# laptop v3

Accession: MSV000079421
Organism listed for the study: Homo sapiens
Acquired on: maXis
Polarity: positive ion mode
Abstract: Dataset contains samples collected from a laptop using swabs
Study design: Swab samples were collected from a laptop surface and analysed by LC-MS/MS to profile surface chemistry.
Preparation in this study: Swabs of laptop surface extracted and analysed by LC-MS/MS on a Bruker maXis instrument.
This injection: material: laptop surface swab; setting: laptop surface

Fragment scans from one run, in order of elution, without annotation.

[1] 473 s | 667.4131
M/Z | 104.9918 | 105.9982 | 147.0029 | 161.0925 | 172.0392 | 174.1348 | 183.1197 | 184.9866 | 187.1457 | 193.0787 | 198.0925 | 202.0671 | 207.0212 | 293.1884 | 340.1085 | 353.2445 | 356.2217 | 408.2612 | 409.2050 | 417.2612 | 486.3562 | 599.4286 | 600.4302 | 601.4265 | 602.4271 | 618.4245 | 621.4037 | 622.4174 | 634.4301 | 663.4786 | 663.9412 | 664.4262 | 664.4729 | 664.9595 | 665.4810 | 665.5530
RelativeIntensity | 97 | 90 | 102 | 83 | 80 | 120 | 80 | 120 | 95 | 80 | 94 | 97 | 85 | 94 | 87 | 163 | 90 | 92 | 116 | 78 | 87 | 999 | 411 | 172 | 106 | 80 | 531 | 168 | 78 | 121 | 88 | 168 | 427 | 99 | 775 | 173

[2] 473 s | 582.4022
M/Z | 54.9120 | 123.0802 | 133.0954 | 146.1034 | 151.1163 | 195.1126 | 233.1076 | 241.1487 | 243.9452 | 267.1638 | 301.1416 | 311.2951 | 321.1785 | 324.0107 | 331.1548 | 366.1364 | 388.1365 | 411.1308 | 427.3471 | 515.3731 | 523.1049 | 527.3248 | 567.5399 | 574.9731 | 579.4113 | 580.4196 | 582.4028
RelativeIntensity | 11 | 12 | 12 | 12 | 12 | 13 | 19 | 11 | 16 | 13 | 12 | 12 | 13 | 11 | 18 | 12 | 12 | 15 | 11 | 18 | 12 | 14 | 25 | 16 | 34 | 21 | 999

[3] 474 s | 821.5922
M/Z | 164.1077 | 168.1056 | 180.0760 | 186.1300 | 264.1692 | 275.1639 | 281.2662 | 299.1813 | 335.1873 | 367.1477 | 370.9678 | 407.3415 | 425.3393 | 440.2731 | 463.2681 | 480.3546 | 484.3332 | 495.2737 | 523.2413 | 523.3262 | 541.3627 | 545.4280 | 555.2007 | 563.4426 | 566.3609 | 618.3812 | 703.4576 | 767.6884 | 799.4878 | 817.5580 | 817.5742 | 818.0701 | 818.5397 | 818.6238 | 819.5652 | 821.5953
RelativeIntensity | 18 | 16 | 20 | 16 | 16 | 18 | 16 | 18 | 28 | 17 | 17 | 17 | 18 | 22 | 18 | 23 | 16 | 16 | 18 | 19 | 16 | 16 | 16 | 17 | 16 | 18 | 22 | 20 | 18 | 29 | 20 | 24 | 22 | 21 | 77 | 999

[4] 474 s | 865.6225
M/Z | 124.1214 | 139.0706 | 175.1047 | 223.1282 | 225.0661 | 233.1473 | 259.1577 | 263.0811 | 277.1494 | 289.1208 | 289.1562 | 301.2041 | 303.0737 | 303.1602 | 364.3145 | 381.2175 | 392.2137 | 393.2263 | 395.2374 | 408.2610 | 470.3053 | 523.3340 | 605.4199 | 613.3279 | 613.4061 | 646.6962 | 659.4479 | 661.4188 | 767.0934 | 827.4590 | 835.5211 | 861.6035 | 862.3459 | 862.5975 | 863.5905 | 865.6235
RelativeIntensity | 51 | 55 | 48 | 49 | 50 | 50 | 51 | 59 | 46 | 51 | 45 | 45 | 45 | 46 | 47 | 54 | 46 | 50 | 50 | 49 | 46 | 46 | 47 | 48 | 53 | 59 | 55 | 52 | 47 | 50 | 48 | 53 | 47 | 70 | 103 | 999

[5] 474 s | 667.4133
M/Z | 95.0857 | 131.0099 | 135.0872 | 177.0129 | 239.1611 | 240.0907 | 245.1362 | 267.1575 | 289.1411 | 317.1712 | 319.1788 | 320.1850 | 329.1351 | 353.2223 | 365.1956 | 371.2283 | 385.2156 | 396.2132 | 407.8473 | 421.3257 | 514.0032 | 573.3817 | 599.4258 | 600.4328 | 600.5516 | 601.4430 | 621.4036 | 622.4072 | 631.4197 | 663.4421 | 663.4755 | 664.4429 | 664.4805 | 664.9368 | 665.4615 | 667.4155
RelativeIntensity | 146 | 113 | 101 | 105 | 99 | 90 | 117 | 113 | 97 | 224 | 92 | 113 | 105 | 103 | 113 | 92 | 93 | 97 | 95 | 142 | 95 | 92 | 999 | 319 | 113 | 101 | 253 | 134 | 93 | 117 | 138 | 165 | 286 | 97 | 565 | 127

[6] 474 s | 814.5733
M/Z | 129.9846 | 158.9632 | 171.1253 | 175.9847 | 184.8848 | 200.9413 | 275.1693 | 291.1598 | 291.1938 | 351.2520 | 474.3807 | 478.2001 | 479.3440 | 486.3089 | 487.2939 | 495.3622 | 499.3401 | 505.3971 | 517.3677 | 542.9138 | 565.4716 | 654.6599 | 655.4997 | 693.4330 | 745.5635 | 763.1387 | 794.1608 | 810.5507 | 811.5530 | 811.5753 | 811.5839 | 812.1207 | 812.6365 | 814.5705
RelativeIntensity | 41 | 55 | 46 | 43 | 41 | 43 | 45 | 41 | 41 | 44 | 48 | 44 | 44 | 42 | 43 | 45 | 51 | 41 | 64 | 45 | 43 | 45 | 41 | 44 | 49 | 57 | 48 | 42 | 154 | 56 | 90 | 45 | 54 | 999

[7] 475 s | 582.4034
M/Z | 233.1185 | 329.1382 | 444.3130 | 515.3616 | 517.3889 | 518.3751 | 579.4222 | 580.4174 | 582.4023
RelativeIntensity | 6 | 10 | 6 | 6 | 10 | 7 | 8 | 9 | 999

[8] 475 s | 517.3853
M/Z | 261.1464 | 262.1490 | 517.3821
RelativeIntensity | 999 | 133 | 357

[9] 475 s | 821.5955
M/Z | 91.9722 | 162.9200 | 249.1748 | 251.1909 | 256.1188 | 265.9656 | 305.1678 | 315.3319 | 317.1884 | 327.1930 | 331.2169 | 333.2072 | 343.2625 | 365.1324 | 447.3242 | 459.2359 | 466.3671 | 477.3355 | 479.4304 | 535.2765 | 553.3507 | 564.3050 | 571.8534 | 587.3883 | 603.4440 | 643.8060 | 676.6008 | 688.4594 | 713.7420 | 721.4914 | 817.5490 | 818.6000 | 819.0991 | 819.5549 | 819.8220 | 821.5927
RelativeIntensity | 44 | 43 | 40 | 39 | 41 | 39 | 55 | 40 | 42 | 41 | 39 | 43 | 39 | 98 | 39 | 43 | 41 | 67 | 45 | 43 | 43 | 43 | 40 | 39 | 40 | 42 | 48 | 48 | 39 | 39 | 40 | 60 | 39 | 98 | 39 | 999

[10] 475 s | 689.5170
M/Z | 104.1252 | 141.0921 | 191.0698 | 277.1600 | 285.2042 | 305.1990 | 318.1844 | 329.2294 | 330.2310 | 333.1673 | 347.1754 | 348.1861 | 361.2314 | 373.2547 | 374.2527 | 401.2868 | 407.2769 | 408.2564 | 415.2049 | 417.2141 | 417.2775 | 418.2791 | 433.2216 | 434.2141 | 445.3066 | 469.3434 | 533.3818 | 573.9429 | 601.4770 | 645.4267 | 671.4949 | 673.4719 | 686.4475 | 687.4432 | 687.5033 | 689.5175
RelativeIntensity | 27 | 24 | 25 | 23 | 29 | 27 | 25 | 73 | 28 | 25 | 39 | 34 | 27 | 42 | 51 | 75 | 29 | 25 | 29 | 24 | 65 | 48 | 66 | 28 | 81 | 29 | 34 | 26 | 25 | 25 | 33 | 24 | 27 | 94 | 280 | 999

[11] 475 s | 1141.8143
M/Z | 158.9719 | 226.9458 | 242.9303 | 261.1427 | 294.9379 | 318.1808 | 335.2050 | 353.1809 | 365.1533 | 385.2697 | 393.2614 | 477.3210 | 503.4179 | 517.3705 | 547.4003 | 563.8453 | 566.9755 | 571.4113 | 574.4527 | 589.4085 | 633.4470 | 642.7570 | 645.4570 | 712.3422 | 847.7094 | 897.6063 | 1002.8076 | 1059.0649 | 1075.1036 | 1099.6405 | 1137.6893 | 1137.9509 | 1139.1990 | 1139.6703 | 1139.7474 | 1141.8173
RelativeIntensity | 19 | 30 | 21 | 19 | 22 | 17 | 28 | 20 | 19 | 22 | 25 | 21 | 20 | 44 | 20 | 18 | 18 | 18 | 20 | 54 | 34 | 19 | 19 | 18 | 20 | 18 | 19 | 22 | 18 | 20 | 19 | 21 | 21 | 32 | 27 | 999

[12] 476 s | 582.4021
M/Z | 261.1481 | 579.4161 | 582.4019
RelativeIntensity | 5 | 9 | 999

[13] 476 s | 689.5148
M/Z | 109.0581 | 123.0621 | 169.0863 | 189.2077 | 218.0918 | 251.1315 | 266.1792 | 283.0557 | 289.1360 | 306.1268 | 317.1773 | 333.1568 | 347.1908 | 348.1756 | 357.2496 | 361.2277 | 373.2541 | 399.2697 | 401.2837 | 405.2599 | 417.2824 | 419.2287 | 427.2948 | 432.2102 | 433.2207 | 433.3237 | 445.3102 | 461.3424 | 489.3404 | 505.3410 | 533.3712 | 656.9418 | 669.4496 | 674.1243 | 687.4980 | 689.5141
RelativeIntensity | 40 | 38 | 38 | 36 | 40 | 38 | 38 | 42 | 51 | 51 | 39 | 58 | 59 | 37 | 61 | 71 | 66 | 46 | 46 | 57 | 182 | 64 | 42 | 38 | 96 | 42 | 104 | 46 | 115 | 47 | 44 | 43 | 54 | 40 | 455 | 999

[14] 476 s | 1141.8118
M/Z | 89.0961 | 155.9673 | 156.9498 | 158.9652 | 208.1182 | 211.0950 | 226.9445 | 278.1525 | 287.9950 | 307.1540 | 309.1367 | 333.1652 | 343.2603 | 345.2283 | 467.3502 | 478.3653 | 503.3522 | 505.3347 | 510.8551 | 549.4368 | 554.2202 | 563.3943 | 590.4139 | 617.4524 | 634.3142 | 634.4795 | 637.3428 | 662.4655 | 685.4423 | 965.9847 | 1085.7101 | 1137.6721 | 1139.5050 | 1139.7524 | 1139.7919 | 1141.8129
RelativeIntensity | 13 | 16 | 13 | 14 | 16 | 13 | 17 | 12 | 12 | 13 | 15 | 20 | 18 | 14 | 15 | 18 | 24 | 14 | 15 | 14 | 16 | 13 | 19 | 13 | 13 | 16 | 13 | 13 | 14 | 15 | 13 | 13 | 13 | 25 | 18 | 999

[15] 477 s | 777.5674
M/Z | 171.0962 | 193.0896 | 223.1335 | 226.9481 | 260.1053 | 307.1447 | 334.2368 | 343.2582 | 349.1410 | 353.2344 | 401.2334 | 405.2199 | 407.2639 | 420.0274 | 435.7438 | 447.2210 | 463.3541 | 465.2398 | 471.9699 | 483.2931 | 509.3461 | 517.2762 | 519.3008 | 520.2957 | 533.3817 | 534.3834 | 558.8879 | 639.4246 | 659.4288 | 675.4467 | 689.5352 | 731.5471 | 773.5090 | 774.4991 | 775.5281 | 777.5623
RelativeIntensity | 39 | 42 | 37 | 35 | 36 | 44 | 38 | 38 | 39 | 36 | 38 | 43 | 39 | 38 | 38 | 37 | 37 | 49 | 35 | 43 | 42 | 35 | 40 | 36 | 56 | 41 | 35 | 44 | 55 | 43 | 38 | 35 | 55 | 51 | 256 | 999

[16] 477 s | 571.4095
M/Z | 65.8984 | 115.0760 | 115.1113 | 137.1283 | 165.0970 | 173.1526 | 177.0542 | 185.1378 | 214.1512 | 215.1388 | 231.1908 | 265.3040 | 313.1363 | 315.1562 | 316.1598 | 317.1692 | 329.2329 | 369.2573 | 370.2605 | 371.2361 | 410.3880 | 417.3013 | 487.3279 | 505.6593 | 507.3689 | 509.3596 | 531.3676 | 550.6990 | 551.7184 | 568.3801 | 568.8946 | 569.3807 | 569.4457
RelativeIntensity | 131 | 133 | 234 | 150 | 227 | 405 | 128 | 232 | 165 | 138 | 229 | 131 | 215 | 542 | 274 | 999 | 138 | 143 | 180 | 210 | 131 | 128 | 145 | 141 | 141 | 150 | 222 | 160 | 138 | 350 | 271 | 683 | 220

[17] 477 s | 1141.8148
M/Z | 128.9256 | 129.9913 | 151.1992 | 226.9548 | 249.9476 | 289.0933 | 304.7928 | 307.1558 | 308.1660 | 317.1672 | 362.9427 | 421.2231 | 430.9142 | 433.2162 | 435.3171 | 489.1584 | 517.3700 | 517.4105 | 518.3804 | 533.3761 | 544.2390 | 545.4050 | 549.4145 | 589.4133 | 616.3990 | 634.4438 | 673.4356 | 675.4376 | 677.4184 | 827.4865 | 828.5165 | 968.5096 | 1138.7950 | 1139.3539 | 1139.6530 | 1141.8143
RelativeIntensity | 15 | 16 | 13 | 20 | 14 | 16 | 13 | 17 | 15 | 15 | 16 | 14 | 13 | 14 | 14 | 14 | 16 | 16 | 14 | 14 | 14 | 14 | 18 | 19 | 16 | 19 | 14 | 21 | 15 | 14 | 14 | 15 | 15 | 19 | 23 | 999

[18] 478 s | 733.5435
M/Z | 119.0477 | 119.8345 | 142.9368 | 153.0903 | 164.0616 | 211.0897 | 238.1470 | 251.7617 | 259.1702 | 265.1458 | 271.1208 | 277.1331 | 279.1688 | 294.2997 | 334.1065 | 335.1505 | 335.2057 | 378.2413 | 395.1288 | 421.2489 | 477.2472 | 477.2789 | 477.3440 | 518.4030 | 623.4641 | 645.4308 | 645.5430 | 646.4606 | 663.4572 | 678.8320 | 729.5242 | 730.4816 | 730.5214 | 731.4576 | 731.5123 | 733.5400
RelativeIntensity | 23 | 25 | 25 | 32 | 23 | 44 | 24 | 27 | 25 | 25 | 28 | 25 | 22 | 22 | 23 | 33 | 25 | 22 | 26 | 26 | 23 | 38 | 44 | 25 | 29 | 30 | 24 | 30 | 34 | 27 | 23 | 27 | 25 | 63 | 74 | 999

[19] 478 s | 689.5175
M/Z | 97.8570 | 107.0841 | 178.0454 | 179.0791 | 184.1073 | 221.8880 | 267.1201 | 268.1233 | 277.0729 | 291.1559 | 348.1874 | 361.2337 | 375.2809 | 381.3454 | 385.2151 | 416.2225 | 416.3115 | 430.2721 | 433.2112 | 435.2329 | 447.3446 | 480.3322 | 489.3415 | 535.1063 | 538.8572 | 548.3262 | 588.7338 | 615.4318 | 619.4327 | 671.4533 | 685.9902 | 686.4945 | 687.4371 | 687.4821 | 687.8561 | 689.5162
RelativeIntensity | 15 | 12 | 12 | 12 | 13 | 12 | 18 | 15 | 12 | 16 | 15 | 19 | 15 | 12 | 12 | 13 | 12 | 18 | 31 | 18 | 20 | 13 | 17 | 13 | 12 | 12 | 14 | 17 | 14 | 14 | 12 | 16 | 48 | 47 | 16 | 999

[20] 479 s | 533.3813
M/Z | 123.1176 | 153.0535 | 217.1244 | 249.1055 | 250.1113 | 251.1264 | 262.1497 | 264.1626 | 267.1541 | 267.9543 | 275.1187 | 275.1386 | 277.1337 | 279.1570 | 290.2477 | 297.0319 | 307.3152 | 332.8503 | 340.8245 | 353.8468 | 373.2423 | 397.2234 | 405.8857 | 445.3486 | 460.4431 | 473.3979 | 474.8960 | 481.5793 | 482.9904 | 486.3676 | 489.3855 | 515.3658 | 518.0187 | 531.3701 | 531.4069 | 533.3813
RelativeIntensity | 26 | 16 | 18 | 59 | 16 | 16 | 16 | 18 | 17 | 16 | 19 | 23 | 33 | 34 | 20 | 18 | 16 | 23 | 18 | 16 | 23 | 21 | 23 | 23 | 19 | 16 | 19 | 16 | 17 | 24 | 18 | 17 | 18 | 38 | 18 | 999

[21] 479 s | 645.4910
M/Z | 195.1337 | 207.1010 | 223.0971 | 243.0886 | 261.1461 | 285.2032 | 299.2706 | 306.7751 | 313.2363 | 314.2358 | 325.0674 | 329.2272 | 339.2537 | 343.8931 | 345.1976 | 347.2187 | 351.1811 | 357.2571 | 363.2223 | 373.2542 | 383.2819 | 387.2153 | 389.2284 | 401.2827 | 402.2933 | 443.3038 | 445.3091 | 461.3031 | 465.3803 | 489.3356 | 489.3981 | 576.3708 | 582.3922 | 642.4653 | 643.4716 | 645.4896
RelativeIntensity | 14 | 16 | 14 | 14 | 13 | 35 | 15 | 14 | 34 | 16 | 15 | 41 | 15 | 17 | 16 | 15 | 14 | 29 | 14 | 61 | 22 | 24 | 14 | 29 | 23 | 17 | 21 | 14 | 14 | 14 | 18 | 14 | 18 | 16 | 195 | 999

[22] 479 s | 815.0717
M/Z | 166.0647 | 193.1260 | 210.1289 | 243.1475 | 265.9586 | 276.1934 | 297.1725 | 307.1631 | 328.2444 | 337.1268 | 339.1855 | 366.1365 | 389.1909 | 393.2697 | 511.3330 | 533.3806 | 543.4280 | 559.0356 | 563.3360 | 603.4396 | 709.4745 | 747.5241 | 748.5363 | 749.5242 | 786.5273 | 787.0500 | 792.5250 | 807.6200 | 811.5520 | 811.6068 | 812.4986 | 812.5709 | 812.6576 | 812.6785 | 813.5573 | 815.0726
RelativeIntensity | 27 | 47 | 43 | 26 | 35 | 23 | 24 | 23 | 26 | 32 | 23 | 29 | 26 | 24 | 24 | 27 | 24 | 23 | 24 | 32 | 25 | 34 | 32 | 31 | 47 | 24 | 26 | 30 | 36 | 28 | 37 | 55 | 31 | 28 | 112 | 999

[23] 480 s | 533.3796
M/Z | 108.0035 | 130.1723 | 139.0748 | 144.9370 | 147.0803 | 149.0911 | 155.0299 | 159.1095 | 230.7388 | 231.7457 | 249.1116 | 251.1335 | 268.9959 | 275.1227 | 277.1342 | 277.1781 | 279.1477 | 307.1607 | 316.1826 | 321.2556 | 331.2222 | 333.8548 | 337.2278 | 357.8028 | 385.2609 | 386.2411 | 387.2814 | 427.6579 | 431.1150 | 464.5511 | 467.9647 | 471.4728 | 524.8836 | 531.3625 | 531.8622 | 533.3788
RelativeIntensity | 15 | 16 | 16 | 22 | 15 | 21 | 22 | 17 | 17 | 18 | 31 | 23 | 18 | 33 | 34 | 20 | 26 | 16 | 19 | 16 | 15 | 18 | 16 | 16 | 15 | 15 | 16 | 19 | 16 | 18 | 16 | 19 | 16 | 49 | 18 | 999

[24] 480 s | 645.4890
M/Z | 105.9039 | 116.9693 | 171.1062 | 202.8051 | 209.0741 | 233.0735 | 272.2377 | 306.1682 | 308.1687 | 313.2296 | 334.2510 | 337.1935 | 343.2284 | 347.2149 | 348.2161 | 349.3785 | 363.2185 | 373.2568 | 374.2551 | 375.2475 | 391.2735 | 402.3105 | 413.3659 | 417.2789 | 417.3416 | 424.8825 | 445.3209 | 446.3277 | 447.3215 | 497.3050 | 528.4100 | 566.8177 | 642.4155 | 642.7856 | 643.4655 | 645.4902
RelativeIntensity | 14 | 15 | 16 | 20 | 20 | 13 | 14 | 17 | 14 | 22 | 13 | 17 | 14 | 27 | 20 | 14 | 20 | 55 | 19 | 15 | 21 | 14 | 25 | 30 | 13 | 15 | 19 | 14 | 14 | 14 | 13 | 15 | 27 | 14 | 85 | 999

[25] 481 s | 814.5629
M/Z | 119.0843 | 173.1544 | 226.9499 | 226.9815 | 253.1449 | 254.0791 | 305.1747 | 357.1975 | 365.1234 | 407.9822 | 408.2795 | 414.3044 | 424.3334 | 462.3251 | 471.3260 | 533.3761 | 533.3823 | 538.9019 | 549.3990 | 561.2969 | 638.4873 | 677.4333 | 731.5694 | 738.8916 | 743.4824 | 748.5347 | 776.5094 | 789.5356 | 793.3788 | 794.2977 | 810.5298 | 811.4654 | 811.5643 | 811.6556 | 812.5576 | 814.5664
RelativeIntensity | 21 | 20 | 31 | 23 | 21 | 23 | 40 | 24 | 22 | 21 | 24 | 22 | 20 | 24 | 26 | 22 | 22 | 23 | 21 | 21 | 25 | 28 | 21 | 22 | 31 | 21 | 21 | 24 | 24 | 26 | 32 | 21 | 57 | 31 | 46 | 999

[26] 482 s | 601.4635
M/Z | 105.0728 | 122.0958 | 125.0979 | 175.1544 | 177.0517 | 285.1908 | 302.8239 | 305.1642 | 315.1481 | 320.1559 | 329.2427 | 336.1740 | 345.2021 | 346.2058 | 399.2554 | 424.3671 | 428.2923 | 461.5183 | 462.8906 | 465.3711 | 467.3034 | 475.9880 | 533.3789 | 546.8536 | 547.5420 | 554.3800 | 559.2365 | 559.4011 | 561.4300 | 572.5333 | 581.2449 | 599.3317 | 599.3839 | 599.4448 | 599.5348 | 601.4645
RelativeIntensity | 17 | 20 | 13 | 17 | 18 | 15 | 16 | 13 | 16 | 14 | 13 | 14 | 29 | 29 | 21 | 13 | 16 | 16 | 15 | 15 | 18 | 14 | 46 | 15 | 15 | 13 | 13 | 13 | 15 | 13 | 14 | 13 | 16 | 182 | 26 | 999

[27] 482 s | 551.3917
M/Z | 150.1008 | 167.0653 | 169.0451 | 175.0360 | 177.1205 | 187.1103 | 209.1151 | 213.1109 | 215.1507 | 239.1228 | 240.1333 | 268.9867 | 277.7285 | 295.1495 | 296.1445 | 298.3421 | 313.2719 | 314.2702 | 320.7397 | 337.3198 | 344.0179 | 378.2217 | 395.8922 | 407.3447 | 449.3477 | 460.3485 | 485.7030 | 512.0340 | 514.5479 | 530.3694 | 531.3972 | 548.5429 | 549.3583 | 549.4047 | 551.3908
RelativeIntensity | 39 | 55 | 51 | 48 | 48 | 40 | 45 | 45 | 45 | 100 | 51 | 38 | 36 | 43 | 42 | 36 | 69 | 48 | 48 | 44 | 39 | 52 | 64 | 38 | 44 | 36 | 41 | 37 | 41 | 38 | 54 | 38 | 54 | 89 | 999

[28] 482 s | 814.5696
M/Z | 265.9665 | 309.1615 | 361.2762 | 403.8845 | 477.3531 | 533.3749 | 560.3892 | 561.4064 | 577.3995 | 609.8892 | 661.4635 | 675.4705 | 733.5408 | 746.5201 | 747.0071 | 747.1430 | 747.5138 | 752.5010 | 766.1064 | 791.9361 | 793.0445 | 800.3636 | 802.4521 | 807.1004 | 807.1739 | 810.5974 | 811.5526 | 811.5971 | 812.5718 | 812.5891 | 814.5687
RelativeIntensity | 19 | 22 | 25 | 22 | 24 | 27 | 18 | 47 | 19 | 20 | 27 | 22 | 19 | 19 | 21 | 19 | 34 | 25 | 25 | 21 | 19 | 21 | 19 | 20 | 19 | 22 | 27 | 51 | 19 | 28 | 999

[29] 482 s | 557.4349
M/Z | 91.0476 | 107.0882 | 133.1089 | 151.1233 | 162.9706 | 163.1077 | 167.1142 | 185.9534 | 224.0079 | 235.1521 | 239.1268 | 241.2285 | 249.1088 | 251.8184 | 278.1533 | 299.1257 | 301.1391 | 303.1478 | 303.1704 | 316.1585 | 317.1682 | 330.8213 | 344.1138 | 380.0958 | 384.6998 | 487.0449 | 491.3904 | 493.3515 | 527.5065 | 527.8674 | 532.6984 | 553.9025 | 554.3800 | 555.3449 | 555.4172 | 557.4371
RelativeIntensity | 16 | 26 | 15 | 17 | 16 | 16 | 18 | 16 | 18 | 22 | 17 | 17 | 17 | 16 | 17 | 18 | 43 | 17 | 18 | 19 | 21 | 17 | 16 | 16 | 19 | 18 | 27 | 16 | 16 | 16 | 17 | 18 | 27 | 20 | 16 | 999

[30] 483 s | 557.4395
M/Z | 143.0883 | 149.0118 | 165.1693 | 186.8607 | 209.1618 | 217.0778 | 232.1436 | 257.8663 | 263.1491 | 301.1421 | 303.1536 | 305.2137 | 308.9457 | 315.1581 | 319.1874 | 344.9564 | 389.9333 | 390.9353 | 397.3425 | 439.3353 | 461.6692 | 469.4997 | 477.3485 | 480.3551 | 481.3450 | 489.0628 | 507.0575 | 511.5946 | 519.0428 | 523.9654 | 524.3900 | 532.3466 | 555.3650 | 555.4168 | 555.7403 | 557.4388
RelativeIntensity | 18 | 18 | 22 | 19 | 18 | 20 | 20 | 25 | 19 | 56 | 18 | 17 | 17 | 37 | 24 | 19 | 23 | 17 | 18 | 17 | 22 | 22 | 18 | 20 | 17 | 18 | 28 | 17 | 17 | 17 | 24 | 17 | 19 | 40 | 19 | 999

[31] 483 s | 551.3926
M/Z | 107.0864 | 121.0591 | 124.0596 | 158.1110 | 181.9543 | 199.1022 | 199.1415 | 216.2086 | 238.0985 | 239.0814 | 239.1270 | 239.1606 | 240.1248 | 243.9392 | 273.1693 | 274.1744 | 295.1585 | 296.1489 | 305.1269 | 310.9131 | 313.2737 | 314.2813 | 337.3500 | 349.2019 | 395.7942 | 399.2871 | 486.4020 | 503.3657 | 539.6851 | 548.3993 | 549.4101 | 549.4713 | 551.3907
RelativeIntensity | 64 | 46 | 48 | 53 | 53 | 67 | 52 | 48 | 47 | 47 | 413 | 57 | 230 | 46 | 85 | 49 | 185 | 47 | 48 | 46 | 115 | 49 | 59 | 48 | 52 | 47 | 46 | 53 | 47 | 51 | 186 | 64 | 999

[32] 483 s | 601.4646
M/Z | 95.0878 | 105.0711 | 174.1248 | 199.1471 | 226.9614 | 237.1054 | 240.1680 | 243.0177 | 265.9695 | 269.1669 | 280.8865 | 285.2020 | 304.3319 | 313.2314 | 314.2390 | 315.1879 | 319.1721 | 329.2295 | 330.2368 | 337.2113 | 345.2028 | 349.2094 | 357.2626 | 358.2668 | 391.7614 | 401.2966 | 417.2814 | 445.3081 | 485.3583 | 533.3683 | 536.5990 | 567.8864 | 584.3815 | 598.4233 | 599.4447 | 601.4658
RelativeIntensity | 31 | 33 | 36 | 32 | 32 | 30 | 32 | 33 | 40 | 29 | 29 | 60 | 31 | 43 | 28 | 28 | 29 | 85 | 40 | 30 | 147 | 33 | 90 | 35 | 31 | 39 | 28 | 35 | 31 | 33 | 37 | 42 | 28 | 28 | 235 | 999

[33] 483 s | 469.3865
M/Z | 108.9506 | 197.1150 | 197.9646 | 234.9424 | 242.1443 | 273.9940 | 275.1802 | 283.1406 | 291.3604 | 353.9633 | 366.3903 | 390.1493 | 395.1654 | 402.8713 | 403.2745 | 407.8116 | 412.0995 | 427.6642 | 435.0195 | 439.3353 | 442.2995 | 444.7746 | 447.4921 | 449.2648 | 449.3617 | 453.6801 | 462.7808 | 467.0126 | 467.3478 | 467.3779 | 467.4252 | 469.3865
RelativeIntensity | 19 | 17 | 18 | 16 | 16 | 18 | 15 | 12 | 15 | 17 | 17 | 14 | 13 | 17 | 11 | 13 | 12 | 16 | 11 | 19 | 16 | 13 | 15 | 13 | 15 | 17 | 20 | 13 | 12 | 26 | 14 | 999

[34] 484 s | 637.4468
M/Z | 95.0858 | 110.8455 | 158.9899 | 161.0172 | 175.1470 | 185.1359 | 199.1106 | 209.0708 | 211.0924 | 212.1257 | 225.0764 | 226.9467 | 227.0831 | 229.0726 | 233.1112 | 281.1598 | 283.2644 | 293.1315 | 294.1367 | 315.2762 | 337.8652 | 359.1826 | 362.9263 | 378.2422 | 411.3719 | 443.2954 | 488.8078 | 505.3976 | 604.4082 | 609.7241 | 620.5347 | 633.9368 | 634.4291 | 635.4401 | 635.4542 | 637.4420
RelativeIntensity | 157 | 131 | 186 | 142 | 163 | 151 | 134 | 171 | 468 | 171 | 192 | 212 | 154 | 142 | 136 | 154 | 136 | 128 | 134 | 139 | 128 | 145 | 131 | 168 | 148 | 128 | 136 | 157 | 145 | 136 | 165 | 241 | 572 | 999 | 407 | 738

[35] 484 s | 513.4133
M/Z | 145.0262 | 171.1331 | 205.8560 | 206.0129 | 206.0843 | 219.1687 | 233.1140 | 235.1373 | 245.1051 | 245.1393 | 257.1099 | 261.1422 | 289.1884 | 310.0649 | 318.1033 | 318.1849 | 339.9809 | 340.2303 | 377.3027 | 378.7835 | 400.3802 | 426.8048 | 438.1894 | 438.5266 | 442.2950 | 452.0420 | 473.3246 | 474.4154 | 483.3535 | 494.2432 | 507.3168 | 510.2637 | 511.3952 | 511.4862 | 513.4114
RelativeIntensity | 15 | 24 | 17 | 21 | 16 | 18 | 15 | 16 | 22 | 15 | 15 | 38 | 15 | 14 | 25 | 19 | 15 | 20 | 20 | 21 | 20 | 21 | 16 | 18 | 25 | 15 | 25 | 15 | 14 | 14 | 15 | 19 | 35 | 16 | 999

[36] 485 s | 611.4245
M/Z | 135.1196 | 152.0099 | 183.0592 | 233.1231 | 239.1211 | 293.1755 | 301.1313 | 329.2217 | 357.1614 | 358.2032 | 358.2370 | 401.2800 | 411.3693 | 443.2937 | 552.1688 | 567.3789 | 603.7869 | 607.6729 | 608.3884 | 608.4243 | 608.4682 | 608.7474 | 608.9677 | 609.0829 | 609.4216 | 609.5192 | 609.7596 | 609.8237 | 611.4224
RelativeIntensity | 13 | 20 | 14 | 14 | 13 | 15 | 14 | 13 | 17 | 13 | 15 | 14 | 26 | 21 | 14 | 14 | 13 | 13 | 15 | 16 | 33 | 83 | 13 | 103 | 103 | 20 | 52 | 16 | 999

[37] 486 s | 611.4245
M/Z | 289.1411 | 331.1657 | 357.2073 | 359.2577 | 468.3625 | 497.3780 | 555.3961 | 568.4309 | 577.1687 | 582.3925 | 589.2993 | 607.4626 | 607.9289 | 608.2850 | 608.4561 | 608.5529 | 608.7527 | 608.9606 | 609.0878 | 609.4250 | 609.6088 | 609.7526 | 611.4242
RelativeIntensity | 6 | 7 | 7 | 7 | 6 | 9 | 8 | 6 | 6 | 6 | 6 | 7 | 10 | 8 | 11 | 7 | 36 | 11 | 52 | 44 | 6 | 25 | 999

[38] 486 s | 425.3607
M/Z | 53.0478 | 105.0710 | 107.0513 | 107.0837 | 115.0615 | 117.0731 | 121.0808 | 123.1133 | 135.0826 | 137.1264 | 142.0743 | 144.0913 | 144.9232 | 145.1004 | 147.1197 | 149.1379 | 151.1429 | 155.0776 | 161.1004 | 162.1976 | 171.1187 | 173.1342 | 175.1131 | 177.1791 | 177.1976 | 179.1113 | 201.1640 | 225.1526 | 229.1958 | 283.2340 | 293.0189 | 369.3175 | 369.3534 | 411.3683 | 423.2369 | 425.3591
RelativeIntensity | 40 | 55 | 48 | 103 | 42 | 58 | 64 | 45 | 42 | 44 | 66 | 47 | 50 | 44 | 51 | 55 | 42 | 53 | 40 | 44 | 42 | 42 | 46 | 41 | 47 | 48 | 59 | 41 | 52 | 43 | 60 | 41 | 49 | 68 | 41 | 999

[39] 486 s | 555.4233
M/Z | 102.1402 | 111.0821 | 131.0865 | 167.0991 | 184.8950 | 215.0404 | 217.0923 | 222.1550 | 225.9112 | 233.1079 | 238.1566 | 261.1238 | 285.1145 | 285.1994 | 297.1489 | 297.2343 | 312.2291 | 315.1594 | 329.2289 | 369.3037 | 374.2536 | 383.2745 | 386.2232 | 398.3059 | 401.2959 | 401.3477 | 428.2274 | 429.2814 | 436.9498 | 485.3797 | 491.3650 | 537.2989 | 552.1267 | 552.3697 | 553.3975 | 555.4245
RelativeIntensity | 78 | 90 | 96 | 80 | 94 | 78 | 92 | 92 | 84 | 94 | 90 | 76 | 90 | 82 | 151 | 92 | 100 | 76 | 80 | 94 | 86 | 74 | 90 | 121 | 118 | 108 | 92 | 84 | 82 | 84 | 161 | 74 | 76 | 121 | 186 | 999

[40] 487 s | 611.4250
M/Z | 608.7457 | 609.0872 | 609.4176 | 609.7474 | 611.4244
RelativeIntensity | 19 | 20 | 17 | 9 | 999
